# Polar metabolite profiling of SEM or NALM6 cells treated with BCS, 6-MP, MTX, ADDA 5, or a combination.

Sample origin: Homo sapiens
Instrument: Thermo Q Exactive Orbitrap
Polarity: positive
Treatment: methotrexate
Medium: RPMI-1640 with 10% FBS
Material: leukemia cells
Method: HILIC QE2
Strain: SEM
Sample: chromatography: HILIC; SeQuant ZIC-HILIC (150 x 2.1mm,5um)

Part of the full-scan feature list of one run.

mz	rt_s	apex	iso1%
299.087	623	2.6e5	-
240.050	623	2.5e5	-
304.114	623	2.3e5	-
343.076	623	2.0e5	-
417.114	623	1.9e5	-
533.147	623	1.9e5	-
166.051	623	1.9e5	-
170.045	623	1.6e5	-
338.119	625	1.8e6	13
451.119	625	1.3e6	21
174.040	625	1.3e6	-
173.056	625	1.2e6	-
258.061	625	1.1e6	-
351.103	625	6.7e5	-
239.066	625	6.6e5	-
365.118	625	5.7e5	-
224.077	625	5.6e5	-
155.045	625	5.2e5	-
235.093	625	3.8e5	-
215.066	625	3.4e5	-
287.087	625	3.3e5	-
309.093	625	3.3e5	-
234.061	625	3.2e5	-
365.069	625	2.8e5	-
223.092	625	2.7e5	-
235.056	625	2.6e5	-
214.035	625	2.5e5	-
238.092	625	2.5e5	-
360.113	625	2.5e5	-
460.120	625	2.3e5	-
255.109	625	2.2e5	-
302.050	625	2.0e5	-
397.108	625	1.9e5	-
478.130	625	1.9e5	-
375.103	625	1.8e5	-
137.035	625	1.6e5	-
331.113	625	1.6e5	-
233.066	625	1.5e5	-
295.085	625	1.5e5	-
266.087	626	1.5e6	-
233.027	626	8.5e5	-
128.034	626	5.1e5	-
344.059	626	3.8e5	-
127.050	626	3.4e5	-
274.056	626	3.3e5	-
305.050	626	3.0e5	-
177.051	626	2.6e5	-
402.114	626	2.4e5	-
290.051	626	2.4e5	-
323.061	626	2.3e5	-
317.097	626	2.2e5	-
281.098	626	2.2e5	-
187.071	626	2.1e5	-
360.092	626	2.1e5	-
413.082	626	2.0e5	-
364.087	626	1.9e5	-
345.092	626	1.8e5	-
380.118	626	1.7e5	-
268.045	626	1.6e5	-
236.124	628	9.5e5	-
351.043	628	9.0e5	-
136.062	628	6.3e5	-
354.103	628	3.8e5	-
310.124	628	3.2e5	-
446.105	628	3.0e5	-
188.055	628	2.9e5	-
392.129	628	2.9e5	-
140.034	628	2.7e5	-
267.061	628	2.6e5	-
284.097	628	2.5e5	-
347.108	628	2.4e5	-
374.119	628	2.3e5	-
139.087	628	2.3e5	-
193.082	628	2.1e5	-
393.114	628	2.1e5	-
330.093	628	2.0e5	-
378.103	628	2.0e5	-
390.064	629	1.6e6	-
285.072	629	1.2e6	-
273.072	629	6.7e5	-
213.048	629	6.4e5	-
164.056	629	5.6e5	-
433.109	629	5.1e5	-
560.136	629	5.0e5	-
177.066	629	4.9e5	-
531.158	629	3.9e5	-
311.108	629	3.4e5	-
160.061	629	2.8e5	-
182.045	629	2.8e5	-
426.124	629	2.4e5	-
373.087	629	2.4e5	-
200.056	629	2.4e5	-
277.066	629	1.9e5	-
272.076	629	1.9e5	-
323.080	629	1.8e5	-
396.113	629	1.7e5	-
184.067	631	7.5e5	-
206.066	631	7.0e5	-
290.087	631	4.0e5	-
423.124	631	4.0e5	-
